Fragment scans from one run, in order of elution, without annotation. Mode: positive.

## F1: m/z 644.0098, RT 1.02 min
msms = [(123.9944, 7), (274.9217, 3), (311.9792, 7), (331.9441, 4), (397.9928, 7), (415.9698, 7), (416.0044, 5), (427.6915, 4), (455.9894, 5), (456.6701, 7), (505.2062, 6), (521.9811, 5), (562.0414, 5), (562.9978, 8), (582.0163, 17), (602.0195, 48), (603.0306, 5), (623.8719, 5), (637.9628, 4), (638.9744, 3), (644.0123, 100)]

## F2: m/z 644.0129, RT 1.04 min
msms = [(186.9637, 7), (248.9736, 8), (299.8367, 7), (370.2436, 6), (373.9833, 8), (375.9558, 9), (436.9612, 7), (475.9898, 7), (516.8257, 7), (517.9926, 8), (519.0165, 9), (520.0073, 7), (521.9966, 8), (539.9960, 17), (542.0074, 10), (562.0200, 9), (582.0082, 12), (602.0046, 37), (602.9994, 8), (603.0339, 12), (604.0306, 11), (619.9586, 8), (622.0157, 8), (637.9573, 9), (639.9653, 8), (640.9873, 15), (642.0090, 7), (644.0090, 100)]

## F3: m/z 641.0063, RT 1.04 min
msms = [(390.2743, 7), (393.9883, 18), (412.7795, 12), (416.9907, 6), (452.7278, 8), (498.7641, 21), (533.6906, 16), (540.0013, 37), (540.9899, 10), (583.0237, 6), (599.9867, 8), (600.9557, 12), (602.0238, 100), (602.2578, 6), (603.0338, 13), (603.0726, 6), (604.0140, 6), (615.1263, 18), (622.0522, 15), (631.0053, 10), (633.5144, 20), (640.9991, 29)]

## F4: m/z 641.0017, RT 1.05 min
msms = [(352.0233, 15), (457.9774, 11), (468.7839, 19), (477.9748, 13), (482.8632, 16), (500.0066, 18), (507.7254, 9), (518.0059, 16), (526.9620, 17), (534.7400, 17), (540.0039, 21), (541.0012, 10), (582.0298, 15), (601.1389, 23), (601.9724, 39), (602.0133, 100), (602.0771, 10), (603.0206, 18), (603.1100, 13), (603.1602, 7), (604.0530, 38), (635.2534, 10), (641.0049, 65)]

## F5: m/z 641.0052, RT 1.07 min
msms = [(320.9902, 15), (414.9703, 18), (455.9879, 9), (482.9596, 12), (493.1195, 12), (527.7631, 10), (539.9861, 14), (542.0067, 14), (582.0189, 12), (601.9445, 8), (602.0143, 100), (603.0377, 14), (638.2452, 14), (641.0015, 89)]

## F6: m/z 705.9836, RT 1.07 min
msms = [(288.9427, 8), (392.9512, 6), (400.7928, 10), (425.9398, 12), (440.8793, 15), (487.9739, 7), (547.8293, 9), (567.6196, 7), (581.9708, 10), (582.0052, 6), (582.9961, 7), (593.9440, 6), (602.0162, 30), (605.9976, 11), (607.3401, 6), (619.9584, 6), (620.9643, 6), (622.0629, 8), (643.9989, 100), (644.9945, 18), (645.0406, 17), (659.9677, 13), (665.9995, 8), (677.9996, 6), (685.9684, 19), (686.9849, 5), (703.9926, 9), (705.9742, 71)]

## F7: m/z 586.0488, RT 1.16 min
msms = [(158.9579, 5), (196.9215, 16), (201.9933, 7), (239.0033, 14), (247.9327, 11), (391.9680, 8), (393.9613, 5), (394.9673, 6), (455.9851, 10), (456.9703, 6), (468.8943, 7), (475.9756, 11), (484.8214, 10), (494.0025, 8), (547.2197, 8), (558.0134, 100), (558.0758, 7), (559.0034, 10), (586.0478, 28)]

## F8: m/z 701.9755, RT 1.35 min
msms = [(290.0101, 12), (314.9608, 7), (336.0350, 7), (506.7829, 12), (554.9955, 5), (581.9940, 8), (582.0307, 6), (584.7899, 8), (585.9789, 5), (602.0222, 17), (611.1753, 4), (620.9056, 4), (622.0168, 9), (644.0100, 100), (645.0192, 9), (651.9189, 6), (659.9305, 10), (695.9445, 7), (697.9739, 6)]

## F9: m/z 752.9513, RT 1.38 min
msms = [(129.0495, 19), (286.9474, 12), (331.9251, 11), (385.1052, 10), (391.8664, 10), (393.9684, 17), (457.9993, 11), (539.9988, 31), (582.0154, 22), (602.0181, 100), (603.0203, 13), (622.0240, 22), (639.9691, 23), (648.6401, 10), (652.3943, 11), (659.9712, 14), (660.0062, 10), (671.9070, 12), (673.9450, 16), (685.9803, 14), (693.9490, 16), (695.9419, 10), (705.9716, 29), (706.0037, 26), (706.9783, 13), (713.9573, 24), (715.9680, 26), (729.9387, 14)]

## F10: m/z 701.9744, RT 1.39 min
msms = [(392.8489, 11), (413.9935, 10), (455.9865, 12), (497.1358, 6), (535.9698, 14), (599.9742, 9), (602.0187, 49), (622.0281, 11), (622.9914, 10), (644.0059, 100), (644.0825, 11), (645.0054, 8), (647.8624, 6), (685.9366, 7)]

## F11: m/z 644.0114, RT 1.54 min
msms = [(223.9344, 7), (268.9191, 15), (277.0792, 14), (325.1330, 18), (367.9590, 9), (375.0132, 15), (415.9947, 16), (456.9791, 11), (500.0168, 12), (513.7387, 16), (518.0036, 23), (519.9985, 13), (522.0162, 15), (538.0125, 30), (540.0043, 14), (542.0164, 31), (550.0122, 20), (562.0179, 11), (563.0017, 17), (601.8270, 9), (602.0261, 64), (603.0209, 22), (603.0768, 9), (617.9581, 10), (619.9506, 20), (639.9933, 17), (641.9365, 7), (644.0160, 100)]

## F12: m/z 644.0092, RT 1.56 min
msms = [(237.1445, 7), (269.9540, 7), (278.8875, 11), (288.9779, 16), (291.9481, 7), (327.9771, 16), (430.8398, 7), (457.9772, 7), (458.2216, 7), (460.9868, 7), (500.9978, 7), (510.9247, 10), (539.8899, 11), (540.0014, 7), (555.0750, 9), (562.0232, 6), (580.9485, 7), (582.0190, 18), (582.1046, 9), (602.0286, 100), (603.0477, 10), (604.0364, 10), (606.5586, 6), (620.0562, 7), (637.9653, 21), (639.9735, 11), (640.0093, 8), (644.0160, 53)]

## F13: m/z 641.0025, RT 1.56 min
msms = [(281.3188, 41), (310.9843, 20), (356.8450, 24), (416.9631, 18), (455.9878, 20), (462.8535, 32), (521.9588, 19), (535.1392, 14), (541.9843, 9), (586.6960, 16), (601.9453, 22), (602.0246, 100), (603.0251, 80), (604.0420, 33), (622.0280, 31), (641.0001, 75)]

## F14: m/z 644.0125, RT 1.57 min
msms = [(179.0556, 8), (268.9199, 13), (328.9998, 11), (331.9613, 10), (354.0214, 5), (373.9767, 6), (374.9390, 10), (387.1928, 8), (411.7702, 11), (444.9295, 11), (456.9612, 10), (460.9738, 10), (499.1785, 13), (503.3326, 5), (518.0056, 20), (522.0032, 7), (527.0467, 6), (539.9940, 13), (542.0015, 6), (562.0311, 7), (582.0181, 5), (602.0135, 54), (603.0238, 5), (603.0906, 13), (637.9683, 6), (639.9864, 8), (640.9647, 9), (644.0045, 100)]

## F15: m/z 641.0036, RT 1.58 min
msms = [(191.0071, 7), (245.1512, 11), (266.9307, 10), (299.9107, 9), (310.8543, 5), (349.0027, 9), (455.9977, 13), (494.4547, 3), (520.0125, 6), (524.1573, 7), (533.2171, 7), (537.9859, 10), (539.9940, 6), (541.7215, 5), (544.6831, 6), (572.2145, 6), (582.0179, 8), (583.0385, 4), (602.0253, 100), (603.0410, 16), (604.0277, 7), (605.3659, 3), (617.9669, 10), (619.9162, 7), (637.9719, 8), (641.0037, 51)]

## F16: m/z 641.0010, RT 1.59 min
msms = [(332.9445, 5), (373.4500, 3), (457.8619, 5), (459.8618, 5), (476.9709, 8), (489.8274, 8), (505.1015, 6), (518.0208, 5), (538.9988, 7), (539.0376, 9), (540.0089, 9), (549.9228, 9), (557.5490, 9), (576.4201, 7), (582.0085, 9), (582.1102, 4), (599.9657, 7), (601.9246, 8), (601.9577, 10), (602.0250, 100), (603.0329, 18), (606.5410, 6), (618.9700, 6), (622.1632, 9), (631.4974, 11), (641.0010, 26)]

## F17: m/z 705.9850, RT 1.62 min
msms = [(232.9755, 10), (250.9379, 7), (373.9745, 13), (477.9810, 14), (518.0210, 28), (519.0217, 7), (543.8785, 9), (555.9493, 12), (561.9993, 10), (581.9993, 14), (583.0162, 9), (602.0280, 59), (603.0320, 19), (622.0245, 9), (640.0087, 11), (644.0132, 83), (644.5557, 8), (645.0137, 32), (648.6830, 6), (666.9705, 9), (677.9874, 9), (678.0229, 20), (685.9554, 9), (685.9919, 18), (689.0012, 5), (690.7609, 7), (704.0013, 9), (705.9766, 100)]

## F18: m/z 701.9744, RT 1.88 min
msms = [(392.8697, 7), (517.9564, 6), (602.0276, 24), (602.9813, 3), (603.0246, 7), (617.9752, 6), (644.0198, 100), (644.9442, 7), (697.9604, 5)]

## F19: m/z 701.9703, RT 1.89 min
msms = [(291.9380, 7), (439.8672, 6), (455.9465, 13), (602.0236, 15), (644.0079, 100), (645.0085, 14), (678.9758, 12), (685.9744, 6)]

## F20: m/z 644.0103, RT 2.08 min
msms = [(186.9662, 6), (272.9474, 8), (275.9281, 4), (289.0536, 6), (355.9754, 5), (393.9722, 7), (413.9767, 11), (453.9814, 7), (455.9892, 14), (468.7867, 7), (491.9391, 8), (501.9939, 6), (538.0139, 11), (540.0043, 9), (542.0096, 4), (583.0089, 3), (602.0285, 74), (603.0148, 8), (619.9722, 11), (622.0287, 4), (637.9751, 3), (639.6573, 7), (639.8391, 4), (640.9932, 7), (642.0031, 5), (644.0150, 100)]

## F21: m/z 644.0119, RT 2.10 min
msms = [(186.9433, 17), (188.0054, 7), (224.9527, 10), (289.9805, 7), (309.9612, 10), (349.9630, 12), (393.9810, 10), (435.9817, 17), (455.9849, 21), (475.1565, 8), (501.9825, 6), (509.2107, 12), (518.0063, 8), (522.9891, 6), (535.7938, 9), (538.0251, 6), (539.9488, 8), (540.0041, 12), (554.0200, 9), (581.9998, 17), (597.9865, 7), (601.8754, 10), (602.0193, 84), (603.0224, 7), (603.3002, 6), (622.0229, 9), (639.9506, 7), (644.0044, 100)]

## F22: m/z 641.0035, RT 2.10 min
msms = [(158.9946, 5), (290.0028, 5), (294.9594, 6), (311.0009, 5), (336.2341, 4), (465.8462, 4), (481.7791, 4), (516.7367, 4), (520.0223, 5), (533.2458, 4), (538.0411, 4), (540.0102, 10), (541.9935, 3), (558.0308, 4), (565.0850, 4), (582.0143, 6), (602.0239, 100), (603.0094, 7), (603.0430, 11), (619.9592, 4)]

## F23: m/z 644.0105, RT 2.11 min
msms = [(125.9886, 7), (182.9933, 6), (194.8602, 6), (204.8877, 11), (229.9408, 7), (290.9313, 7), (329.9947, 10), (373.9550, 5), (376.8696, 6), (393.9734, 6), (395.9330, 6), (407.9334, 5), (435.9810, 8), (454.9836, 8), (456.0121, 7), (457.9616, 8), (527.8146, 7), (540.0106, 10), (542.0097, 17), (579.9878, 8), (583.0285, 7), (602.0230, 57), (603.0290, 13), (639.9746, 5), (640.0641, 6), (640.2061, 6), (641.5366, 9), (644.0192, 100)]

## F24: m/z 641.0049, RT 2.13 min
msms = [(377.9517, 5), (449.1905, 6), (486.8899, 6), (490.9336, 5), (497.9397, 4), (501.9866, 6), (517.9943, 4), (522.0055, 3), (538.0300, 8), (539.9637, 5), (562.0036, 4), (582.0139, 14), (597.9671, 5), (602.0214, 100), (603.0132, 12), (604.0165, 4), (608.1921, 3), (622.0272, 4), (637.9976, 3), (641.0117, 24)]

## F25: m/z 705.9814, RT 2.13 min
msms = [(336.9528, 11), (396.7635, 11), (409.9667, 11), (448.7756, 8), (450.9675, 5), (452.4776, 17), (538.0016, 7), (550.8000, 11), (561.9969, 10), (582.0204, 15), (582.1240, 8), (599.9584, 8), (602.0187, 68), (602.1377, 14), (603.0238, 8), (604.0173, 16), (617.9737, 8), (639.9636, 5), (644.0048, 75), (644.1314, 9), (645.0068, 39), (659.9647, 9), (679.9860, 4), (685.6518, 8), (685.9712, 14), (686.9750, 13), (690.9857, 11), (705.9803, 100)]

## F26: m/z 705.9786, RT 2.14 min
msms = [(186.0236, 14), (187.0176, 12), (189.9571, 11), (243.9972, 16), (331.0332, 15), (360.9457, 8), (455.9865, 14), (477.9975, 8), (517.9993, 10), (539.0055, 10), (540.0090, 25), (542.7634, 13), (579.9942, 13), (582.0201, 12), (582.9832, 6), (602.0306, 100), (603.0248, 11), (618.9736, 9), (634.7866, 7), (639.9989, 7), (644.0167, 51), (644.9951, 12), (657.9610, 16), (677.9739, 11), (685.9638, 14), (697.9902, 9), (703.9737, 9), (705.9851, 72)]

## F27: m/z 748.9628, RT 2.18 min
msms = [(509.9148, 9), (524.7626, 9), (602.0012, 9), (602.0381, 16), (603.0034, 17), (603.0389, 13), (622.0486, 9), (623.0228, 4), (657.9893, 7), (677.9498, 14), (685.9604, 9), (691.0170, 6), (693.9567, 7), (695.9437, 6), (705.9730, 100), (706.9892, 17), (708.1235, 5), (711.2291, 6), (713.9747, 10), (715.9503, 15), (723.9926, 9)]

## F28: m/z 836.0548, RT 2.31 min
msms = [(214.9568, 4), (215.0252, 100), (216.0266, 21), (217.0152, 10), (436.7788, 4), (464.9363, 4), (470.7208, 4), (481.9400, 4), (535.9756, 4), (539.9986, 4), (639.9590, 4), (641.7941, 3), (656.7128, 5), (677.8702, 3), (695.9617, 4), (803.7386, 5)]

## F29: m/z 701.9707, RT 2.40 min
msms = [(130.0838, 13), (136.9829, 15), (156.8803, 5), (385.1399, 6), (397.1126, 4), (558.0229, 10), (563.1855, 9), (595.0430, 6), (600.1064, 10), (601.4424, 12), (602.0056, 6), (622.0037, 8), (644.0024, 100), (645.0081, 6), (645.0406, 8), (659.9689, 10), (699.1584, 6)]

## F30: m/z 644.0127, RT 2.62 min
msms = [(126.9027, 12), (211.8997, 10), (256.8908, 13), (274.9265, 16), (291.9349, 10), (306.0313, 19), (318.8710, 19), (319.7830, 15), (346.8601, 22), (393.9040, 12), (393.9774, 42), (433.1866, 11), (453.9762, 13), (479.9848, 12), (487.6542, 12), (497.9948, 13), (521.9959, 15), (538.0025, 12), (541.0204, 14), (562.0066, 24), (579.9182, 10), (580.0272, 18), (582.0083, 59), (602.0209, 94), (603.0331, 10), (639.9705, 20), (640.9691, 16), (644.0060, 100)]

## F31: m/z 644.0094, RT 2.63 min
msms = [(143.9950, 8), (186.9610, 6), (268.9829, 6), (311.8784, 7), (327.9608, 5), (330.2126, 6), (390.9712, 7), (413.2591, 6), (413.9943, 5), (433.9962, 9), (440.2885, 8), (453.9997, 8), (499.9927, 7), (509.9521, 6), (518.0306, 12), (521.9736, 7), (539.9977, 9), (582.0295, 12), (583.0140, 8), (599.9591, 5), (602.0244, 100), (603.0142, 5), (604.0305, 10), (619.9786, 7), (638.0021, 6), (639.9542, 9), (641.0128, 7), (644.0059, 99)]

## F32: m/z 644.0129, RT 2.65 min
msms = [(205.9625, 9), (209.9455, 8), (288.8415, 11), (331.0506, 9), (371.9451, 7), (373.1753, 8), (393.9568, 7), (395.9675, 8), (408.7513, 8), (414.9846, 10), (435.9904, 9), (455.9915, 8), (458.7625, 7), (477.9883, 8), (520.0054, 7), (537.9900, 8), (542.1038, 7), (563.0052, 8), (582.0065, 17), (583.0366, 8), (602.0176, 100), (602.1971, 11), (603.0157, 15), (624.9430, 9), (637.9623, 7), (640.0063, 7), (641.5005, 13), (644.0038, 72)]

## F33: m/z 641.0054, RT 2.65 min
msms = [(217.1102, 6), (304.8903, 6), (315.9328, 10), (323.2297, 3), (332.2150, 6), (396.3031, 6), (447.7046, 7), (455.9214, 3), (480.7858, 8), (503.8278, 7), (519.9943, 7), (530.0439, 6), (539.6732, 6), (540.0146, 7), (558.0258, 4), (558.7921, 5), (582.0327, 7), (599.9500, 6), (602.0283, 100), (603.0281, 14), (619.9749, 8), (622.0241, 6), (630.9651, 4), (632.6484, 5), (640.9987, 18)]

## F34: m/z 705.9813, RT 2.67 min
msms = [(289.9373, 15), (310.9753, 14), (370.8919, 13), (439.0038, 18), (476.9897, 15), (481.9908, 15), (518.0081, 14), (538.6827, 10), (542.0108, 12), (555.9506, 10), (557.0391, 14), (583.0286, 21), (588.9658, 14), (597.0351, 18), (601.9948, 16), (602.0246, 31), (604.0281, 11), (619.9568, 13), (621.9840, 15), (622.0359, 9), (637.9596, 10), (639.9833, 15), (643.8750, 13), (644.0132, 45), (645.0244, 33), (685.9769, 27), (687.9854, 10), (705.9797, 100)]

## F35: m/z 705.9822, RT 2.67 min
msms = [(232.1041, 9), (349.8814, 9), (436.0119, 5), (455.9837, 5), (504.0018, 5), (560.8296, 9), (589.1522, 8), (591.3174, 10), (602.0166, 29), (622.0423, 14), (627.7981, 6), (633.0028, 8), (642.1055, 4), (644.0128, 100), (645.0060, 19), (658.0040, 4), (665.9999, 7), (668.2669, 4), (685.9603, 22), (705.9828, 54)]

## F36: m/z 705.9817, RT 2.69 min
msms = [(310.9694, 10), (390.8437, 11), (463.8090, 13), (535.2305, 20), (568.7985, 12), (569.1290, 22), (582.0266, 21), (584.6677, 13), (602.0251, 52), (602.1675, 9), (619.8021, 10), (620.0978, 13), (622.0621, 16), (623.0242, 18), (637.9776, 5), (639.9908, 9), (644.0201, 100), (645.0207, 27), (646.0265, 9), (646.9910, 15), (650.0706, 19), (697.9540, 12), (700.7817, 13)]

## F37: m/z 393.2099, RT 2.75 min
msms = [(149.0245, 7), (204.0518, 12), (256.1242, 10), (351.2595, 11), (393.2057, 100)]

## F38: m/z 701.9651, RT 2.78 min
msms = [(167.0190, 13), (167.1848, 19), (172.0291, 12), (296.9208, 8), (428.1185, 8), (461.6720, 7), (475.9924, 10), (565.9927, 6), (583.0117, 5), (602.0246, 33), (602.2516, 10), (622.0318, 6), (623.9910, 12), (639.9858, 10), (644.0167, 100), (659.9777, 4), (685.9726, 9), (686.1255, 5), (695.9612, 7)]

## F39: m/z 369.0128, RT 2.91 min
msms = [(132.1002, 73), (162.0039, 100), (182.9030, 67), (200.0058, 30), (204.0943, 54), (254.9177, 78), (258.0640, 76), (263.0601, 100), (267.2592, 71), (271.9316, 77), (278.7816, 32), (278.8623, 35), (280.9684, 66), (285.0800, 90), (287.9330, 100), (304.1503, 77), (331.9487, 73), (333.9461, 76), (341.2565, 66), (361.2536, 94)]

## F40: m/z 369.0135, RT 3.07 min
msms = [(144.9658, 100), (167.9993, 47), (201.9617, 53), (232.9196, 70), (248.9858, 30), (250.9063, 55), (255.0747, 62), (285.2950, 49), (287.9170, 52), (298.3265, 20), (299.9861, 88), (308.8623, 28), (310.8651, 60), (314.9018, 57), (325.8716, 96), (329.9700, 70), (339.1250, 27), (341.2359, 52)]

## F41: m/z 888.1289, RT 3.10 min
msms = [(266.1439, 10), (267.1040, 37), (267.1528, 10), (269.1161, 6), (270.1324, 5), (435.0038, 15), (460.0319, 10), (487.9631, 4), (500.5261, 17), (546.3411, 7), (561.3887, 17), (608.0518, 14), (621.8759, 17), (622.0237, 10), (644.0102, 100), (645.0111, 16), (646.0071, 8), (668.7495, 10), (696.9194, 6), (706.6259, 13), (715.9598, 15), (728.7169, 9), (734.4570, 5), (785.9598, 8), (788.9842, 10), (845.9114, 13)]

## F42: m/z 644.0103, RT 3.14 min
msms = [(165.9370, 6), (167.9996, 10), (196.2345, 6), (222.9588, 5), (226.9202, 6), (310.9953, 10), (331.9603, 5), (371.9643, 5), (394.0357, 8), (397.9570, 5), (413.9165, 6), (455.9862, 8), (473.6614, 9), (477.9891, 7), (518.0076, 9), (521.9902, 6), (527.9412, 6), (540.0098, 6), (562.0344, 7), (582.0220, 7), (599.9653, 6), (602.0266, 100), (603.0346, 6), (604.0339, 9), (621.9529, 5), (639.9645, 7), (640.9837, 5), (644.0130, 66)]

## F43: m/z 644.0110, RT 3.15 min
msms = [(167.9973, 6), (191.9729, 7), (328.9694, 8), (368.9677, 10), (393.9596, 12), (431.2011, 6), (432.9705, 7), (455.9870, 8), (477.9678, 8), (491.9428, 6), (518.0040, 17), (519.0350, 6), (519.9957, 6), (526.5978, 6), (538.0236, 7), (539.0062, 8), (540.0066, 9), (562.0113, 7), (583.0228, 9), (601.7843, 9), (602.0211, 100), (602.9986, 6), (604.0684, 6), (619.9772, 6), (637.9767, 8), (639.9581, 16), (641.0039, 7), (644.0038, 55)]

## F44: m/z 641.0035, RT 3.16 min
msms = [(250.9711, 3), (311.0091, 5), (316.9787, 4), (341.2325, 4), (392.9029, 4), (455.9806, 4), (518.0065, 9), (532.8470, 4), (539.9732, 4), (540.0134, 5), (541.0260, 4), (582.0126, 14), (602.0216, 100), (602.1015, 3), (602.1902, 5), (603.0228, 19), (606.7917, 3), (640.9986, 36)]

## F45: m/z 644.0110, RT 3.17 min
msms = [(125.9892, 7), (270.9786, 7), (290.0026, 6), (294.1874, 10), (299.0081, 9), (311.9443, 6), (312.0038, 6), (316.9422, 7), (390.9730, 5), (455.9901, 10), (457.1090, 6), (499.9952, 6), (518.0031, 8), (520.0109, 13), (522.0129, 6), (524.7490, 7), (542.0143, 5), (582.0209, 27), (583.0265, 6), (602.0239, 100), (603.0333, 20), (606.2416, 6), (622.0477, 5), (637.9815, 5), (639.9784, 19), (641.0027, 7), (642.0060, 7), (644.0127, 67)]

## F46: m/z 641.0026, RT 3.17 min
msms = [(320.7657, 4), (336.9521, 4), (344.8783, 4), (426.8824, 4), (433.0521, 4), (457.9850, 4), (475.9759, 5), (477.9867, 4), (486.0991, 5), (511.0101, 5), (517.9952, 6), (518.9979, 5), (538.0002, 4), (540.0074, 5), (554.0013, 5), (576.0884, 4), (582.0301, 6), (582.0742, 5), (602.0239, 100), (603.0343, 16), (604.0449, 5), (605.0301, 4), (619.9613, 5), (620.0980, 3), (630.9944, 4), (634.0854, 4), (639.2575, 3), (640.9995, 22)]

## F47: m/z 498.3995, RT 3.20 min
msms = [(100.1067, 14), (120.0784, 10), (125.0631, 8), (126.0944, 14), (127.0917, 9), (128.0709, 9), (186.2250, 6), (209.1674, 42), (210.1429, 18), (226.1910, 22), (266.1118, 6), (309.2781, 6), (310.1127, 9), (312.7704, 11), (326.2780, 20), (326.3343, 11), (327.2751, 6), (336.2350, 22), (337.2340, 6), (338.2318, 7), (344.2991, 8), (435.3348, 33), (436.2642, 13), (436.3307, 20), (453.3380, 100), (454.3443, 41), (455.3417, 5), (473.1360, 8)]

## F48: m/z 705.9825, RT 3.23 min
msms = [(311.0045, 8), (369.8910, 7), (383.1359, 14), (454.8450, 7), (491.8748, 8), (498.0148, 9), (504.9681, 19), (516.9473, 9), (533.9318, 9), (534.9214, 7), (540.0114, 10), (556.7900, 7), (586.0565, 14), (602.0339, 21), (602.0745, 19), (619.0439, 12), (619.9769, 15), (622.1633, 8), (625.0339, 9), (629.4969, 12), (643.9417, 12), (644.0182, 100), (644.6099, 7), (645.0272, 41), (646.0110, 8), (657.9811, 8), (662.1577, 11), (685.9743, 31)]

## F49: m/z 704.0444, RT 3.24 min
msms = [(159.0240, 18), (293.8670, 15), (348.9582, 12), (494.8729, 8), (504.8029, 8), (509.7749, 14), (512.9550, 8), (540.7006, 12), (541.2291, 8), (549.9091, 8), (602.0303, 51), (611.7629, 13), (643.9467, 7), (644.0048, 100), (645.0063, 9), (655.0680, 8), (677.9978, 7), (685.9824, 9), (695.9432, 11)]

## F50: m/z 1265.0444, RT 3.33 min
msms = [(241.1055, 9), (257.8695, 5), (296.8472, 8), (355.0679, 8), (396.9419, 7), (413.1114, 9), (532.9450, 6), (580.9175, 7), (595.9156, 8), (621.9991, 8), (622.0452, 5), (622.0791, 8), (626.8202, 7), (635.4824, 11), (643.9515, 11), (644.0090, 100), (645.0090, 10), (645.0631, 6), (646.0123, 5), (777.5474, 8), (804.6278, 7), (857.8181, 6), (890.7791, 5), (919.3407, 8), (1018.8912, 6), (1044.4301, 6), (1047.5988, 8), (1100.6324, 8)]

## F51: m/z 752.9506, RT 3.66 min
msms = [(129.0487, 26), (188.9413, 21), (220.9309, 15), (289.9627, 15), (316.9456, 15), (319.3438, 18), (404.9698, 15), (455.9861, 16), (475.9922, 26), (477.9799, 48), (519.9876, 31), (539.9968, 64), (582.0157, 56), (602.0206, 100), (603.0205, 25), (622.0286, 43), (631.0127, 15), (671.9111, 18), (675.9611, 22), (691.9167, 32), (693.9570, 25), (695.9511, 17), (705.9870, 19), (709.9138, 25), (709.9463, 25), (710.9266, 18), (711.9313, 19), (713.9609, 26)]

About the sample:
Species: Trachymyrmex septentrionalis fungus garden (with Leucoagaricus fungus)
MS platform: maXis
This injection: material: fungus garden; setting: North Carolina (colony collection site); method: UPLC C18 reversed phase, maXis Q-TOF, ESI positive; health: healthy; extract: dichloromethane-methanol 2:1; latitude and longitude as deposited: 34.39 N, 79.00 W
Data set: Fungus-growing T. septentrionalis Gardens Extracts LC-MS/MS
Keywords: Trachymyrmex septentrionalis
